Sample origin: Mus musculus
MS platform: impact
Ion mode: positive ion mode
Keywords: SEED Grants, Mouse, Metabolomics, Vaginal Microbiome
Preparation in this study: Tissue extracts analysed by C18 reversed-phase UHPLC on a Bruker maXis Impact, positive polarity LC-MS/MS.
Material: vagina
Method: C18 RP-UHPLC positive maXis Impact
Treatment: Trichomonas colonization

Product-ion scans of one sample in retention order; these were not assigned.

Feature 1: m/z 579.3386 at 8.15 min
- 180.992 45
- 216.993 8
- 219.008 8
- 235.004 37
- 237.056 9
- 244.989 20
- 262.999 100
- 264.003 10
- 319.064 14
- 577.413 9

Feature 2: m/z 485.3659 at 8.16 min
- 85.031 3
- 109.105 1
- 123.122 1
- 177.129 1
- 443.317 1
- 482.288 2
- 482.414 7
- 483.322 4
- 483.395 23
- 485.367 100

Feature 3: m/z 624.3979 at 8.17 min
- 540.013 10
- 622.038 100

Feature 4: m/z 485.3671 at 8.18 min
- 85.029 3
- 95.090 1
- 123.119 1
- 482.333 1
- 482.421 5
- 483.302 2
- 483.402 24
- 485.367 100

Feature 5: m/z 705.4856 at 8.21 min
- 95.089 1
- 184.074 1
- 226.953 2
- 357.283 1
- 647.477 1
- 701.484 1
- 702.493 3
- 703.456 2
- 703.494 5
- 705.487 100

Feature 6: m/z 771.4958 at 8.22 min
- 89.061 2
- 133.088 4
- 177.115 4
- 184.073 2
- 357.284 3
- 768.497 3
- 768.594 2
- 769.507 6
- 769.543 7
- 771.496 100

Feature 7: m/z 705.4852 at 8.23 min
- 184.074 1
- 226.956 1
- 335.225 1
- 647.487 1
- 648.485 1
- 701.489 1
- 702.424 2
- 702.496 6
- 703.503 5
- 705.487 100

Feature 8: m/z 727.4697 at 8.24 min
- 133.104 2
- 184.076 3
- 308.229 2
- 337.112 2
- 340.255 2
- 647.479 2
- 724.470 5
- 725.477 7
- 727.469 100

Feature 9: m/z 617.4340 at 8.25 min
- 393.978 13
- 415.979 12
- 455.994 11
- 475.999 16
- 477.996 27
- 540.014 76
- 558.025 24
- 614.438 13
- 615.455 20
- 617.433 100

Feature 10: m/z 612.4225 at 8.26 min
- 117.092 2
- 315.103 1
- 317.176 3
- 609.342 2
- 609.422 5
- 609.913 2
- 610.429 2
- 610.484 1
- 610.521 2
- 612.424 100

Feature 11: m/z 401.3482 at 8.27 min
- 109.066 4
- 137.062 100
- 138.065 11
- 151.077 6
- 163.078 14
- 177.094 29
- 191.110 10
- 399.311 6

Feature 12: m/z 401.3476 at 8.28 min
- 137.062 100
- 138.065 10
- 163.077 11
- 177.094 27
- 178.096 5
- 191.110 9

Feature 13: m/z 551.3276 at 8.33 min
- 449.260 9
- 451.271 5
- 477.256 10
- 478.259 4
- 495.267 4
- 548.392 4
- 549.307 4
- 549.375 6
- 549.423 6
- 551.327 100

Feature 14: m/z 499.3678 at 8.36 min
- 90.979 4
- 497.292 9
- 497.326 14
- 497.417 100
- 499.369 72

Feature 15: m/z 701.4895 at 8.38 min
- 184.077 2
- 226.956 3
- 306.285 3
- 310.246 4
- 310.283 2
- 311.234 1
- 374.322 1
- 698.467 2
- 699.477 7
- 701.491 100

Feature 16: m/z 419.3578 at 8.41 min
- 95.085 5
- 137.061 100
- 138.067 12
- 163.077 21
- 177.069 6
- 177.094 46
- 191.111 23
- 192.109 5
- 251.052 5
- 417.301 6

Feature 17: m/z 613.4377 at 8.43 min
- 95.086 2
- 166.125 2
- 279.238 4
- 317.176 8
- 443.347 2
- 610.426 3
- 610.519 2
- 611.420 20
- 611.914 13
- 613.438 100

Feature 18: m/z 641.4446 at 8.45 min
- 117.093 1
- 305.160 2
- 619.439 1
- 630.927 1
- 638.440 2
- 638.513 1
- 638.924 1
- 639.440 6
- 639.911 1
- 641.444 100

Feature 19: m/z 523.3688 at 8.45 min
- 149.135 8
- 184.893 7
- 211.097 16
- 313.281 13
- 488.433 8
- 506.444 36
- 507.451 15
- 521.353 26
- 521.381 23
- 523.367 100

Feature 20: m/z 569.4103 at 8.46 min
- 158.965 4
- 226.955 8
- 549.454 3
- 550.448 5
- 566.382 5
- 566.424 5
- 566.464 5
- 567.381 10
- 567.460 52
- 569.409 100

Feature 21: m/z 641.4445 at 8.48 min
- 117.092 1
- 175.136 1
- 305.161 2
- 389.258 1
- 447.303 1
- 505.343 1
- 638.440 2
- 639.367 1
- 639.423 2
- 641.445 100

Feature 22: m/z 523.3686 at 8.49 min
- 184.893 6
- 211.100 4
- 252.880 4
- 297.210 6
- 313.277 4
- 506.439 14
- 507.442 5
- 521.275 5
- 521.352 33
- 523.368 100

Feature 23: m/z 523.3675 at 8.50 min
- 184.077 2
- 184.890 4
- 211.096 4
- 252.884 2
- 297.209 4
- 506.442 8
- 508.450 2
- 520.375 4
- 521.353 34
- 523.368 100

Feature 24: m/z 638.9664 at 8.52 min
- 117.093 73
- 175.136 74
- 186.128 38
- 331.215 42
- 389.253 41
- 447.296 83
- 505.339 42
- 636.431 50
- 636.503 57
- 637.442 100

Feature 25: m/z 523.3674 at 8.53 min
- 184.891 4
- 252.879 3
- 267.130 2
- 269.174 3
- 506.441 6
- 521.279 2
- 521.352 12
- 523.367 100

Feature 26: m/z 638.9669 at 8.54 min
- 99.083 27
- 117.094 54
- 233.181 29
- 305.168 27
- 447.302 33
- 505.341 39
- 621.433 41
- 635.498 58
- 636.430 38
- 637.438 100

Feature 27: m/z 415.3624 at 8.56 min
- 151.078 100
- 152.082 12
- 177.094 8
- 191.110 21
- 192.113 5
- 205.126 5

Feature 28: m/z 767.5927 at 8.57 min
- 309.266 6
- 337.257 5
- 339.275 5
- 355.269 22
- 356.272 6
- 357.285 100
- 358.288 27
- 359.291 5
- 373.279 8
- 729.551 7

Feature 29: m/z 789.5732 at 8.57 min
- 177.116 4
- 184.075 9
- 226.960 3
- 397.279 3
- 415.288 3
- 605.558 13
- 771.568 3
- 786.535 3
- 787.560 49
- 789.573 100

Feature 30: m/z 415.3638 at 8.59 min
- 123.082 7
- 151.078 100
- 152.082 12
- 191.109 25
- 192.114 5
- 205.129 4
- 395.368 4
- 413.279 5
- 413.328 4

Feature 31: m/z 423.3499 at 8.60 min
- 95.087 19
- 147.116 17
- 159.118 14
- 203.182 14
- 423.353 100

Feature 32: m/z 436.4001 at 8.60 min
- 184.893 12
- 434.311 8
- 436.399 100

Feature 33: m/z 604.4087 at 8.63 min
- 101.062 5
- 428.737 5
- 601.439 20
- 602.413 9
- 604.408 100

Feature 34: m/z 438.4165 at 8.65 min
- 436.347 4
- 436.400 68
- 438.415 100

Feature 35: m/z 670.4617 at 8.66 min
- 117.095 2
- 125.100 1
- 184.078 2
- 527.375 1
- 622.038 2
- 667.420 3
- 667.528 3
- 668.455 2
- 668.507 2
- 670.467 100

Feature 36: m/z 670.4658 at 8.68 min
- 117.092 1
- 175.137 1
- 389.258 1
- 505.343 1
- 621.426 1
- 622.037 1
- 667.447 2
- 667.509 2
- 668.556 1
- 670.466 100

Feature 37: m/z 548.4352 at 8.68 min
- 162.078 24
- 386.385 65
- 387.391 14
- 530.416 9
- 545.378 61
- 545.877 47
- 546.382 46
- 546.434 16
- 546.881 17
- 548.441 100

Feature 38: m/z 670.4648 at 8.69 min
- 117.093 2
- 157.106 1
- 175.138 1
- 186.126 1
- 505.338 1
- 563.391 1
- 667.474 1
- 667.524 1
- 668.520 1
- 670.466 100

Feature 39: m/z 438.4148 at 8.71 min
- 184.895 4
- 436.336 6
- 436.400 74
- 438.415 100

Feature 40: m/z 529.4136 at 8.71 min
- 158.963 2
- 189.162 2
- 240.107 3
- 387.255 2
- 526.384 3
- 527.363 3
- 527.392 3
- 529.415 100

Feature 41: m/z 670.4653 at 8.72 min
- 117.093 1
- 389.257 1
- 447.302 1
- 505.342 1
- 563.389 1
- 621.427 1
- 667.467 1
- 667.520 1
- 668.457 1
- 670.467 100

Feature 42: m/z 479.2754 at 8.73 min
- 462.418 21
- 463.418 6
- 476.337 3
- 477.362 5
- 477.401 4
- 479.276 100

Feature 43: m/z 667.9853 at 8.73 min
- 117.094 94
- 175.136 88
- 389.258 82
- 447.301 53
- 524.508 58
- 563.380 53
- 622.034 67
- 664.483 62
- 665.475 100
- 666.457 60

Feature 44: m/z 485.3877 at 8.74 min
- 482.368 2
- 482.441 4
- 482.563 3
- 483.365 4
- 485.388 100

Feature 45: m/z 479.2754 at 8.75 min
- 462.418 50
- 463.417 33
- 476.332 13
- 477.350 17
- 479.275 100

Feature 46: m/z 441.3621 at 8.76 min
- 149.136 9
- 438.354 11
- 438.416 97
- 439.354 9
- 439.417 61
- 441.361 100

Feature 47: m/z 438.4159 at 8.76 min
- 95.085 3
- 150.132 4
- 436.287 4
- 436.327 17
- 436.400 64
- 438.416 100

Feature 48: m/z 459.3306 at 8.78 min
- 184.891 5
- 367.340 2
- 384.366 10
- 385.375 3
- 418.358 12
- 419.361 4
- 457.318 5
- 457.367 3
- 459.330 100

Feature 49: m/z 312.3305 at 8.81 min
- 88.077 14
- 149.061 2
- 310.314 2
- 312.330 100

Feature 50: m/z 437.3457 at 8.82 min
- 107.087 2
- 159.118 2
- 163.148 2
- 175.151 2
- 184.890 3
- 185.889 2
- 252.881 2
- 419.339 2
- 423.374 2
- 437.347 100

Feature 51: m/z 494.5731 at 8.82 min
- 184.890 3
- 270.324 2
- 476.437 2
- 492.441 3
- 494.573 100

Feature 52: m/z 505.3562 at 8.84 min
- 184.892 9
- 252.881 8
- 320.868 4
- 461.338 5
- 488.437 6
- 502.352 7
- 502.862 5
- 503.323 10
- 503.448 5
- 505.355 100

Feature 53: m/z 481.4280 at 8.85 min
- 437.348 15
- 438.355 4
- 462.416 100
- 463.420 36
- 464.420 6
- 479.354 9
- 481.430 24

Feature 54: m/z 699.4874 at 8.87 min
- 157.108 1
- 175.138 2
- 186.125 1
- 226.955 3
- 349.188 2
- 696.459 2
- 696.604 2
- 696.956 2
- 697.473 4
- 699.487 100

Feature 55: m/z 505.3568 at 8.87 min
- 135.120 3
- 184.893 11
- 252.880 6
- 486.420 3
- 487.417 5
- 488.429 7
- 502.350 5
- 503.320 4
- 503.358 6
- 505.357 100

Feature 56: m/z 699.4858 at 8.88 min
- 117.092 1
- 158.966 2
- 226.953 2
- 447.298 1
- 563.381 1
- 696.469 2
- 696.971 1
- 697.483 2
- 697.525 1
- 699.487 100

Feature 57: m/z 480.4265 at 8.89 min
- 462.415 100
- 463.419 41
- 464.421 5
- 478.423 6
- 480.426 52

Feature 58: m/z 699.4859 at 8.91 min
- 117.092 2
- 175.135 1
- 226.955 1
- 313.204 1
- 389.253 1
- 447.297 1
- 505.340 1
- 563.380 1
- 697.467 1
- 699.487 100

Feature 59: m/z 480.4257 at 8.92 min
- 462.416 100
- 463.419 37
- 464.421 8
- 478.425 6
- 480.427 61

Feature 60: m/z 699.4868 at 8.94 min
- 117.092 1
- 175.137 1
- 226.956 1
- 389.257 1
- 447.299 1
- 505.341 1
- 563.379 1
- 621.422 1
- 697.513 1
- 699.486 100
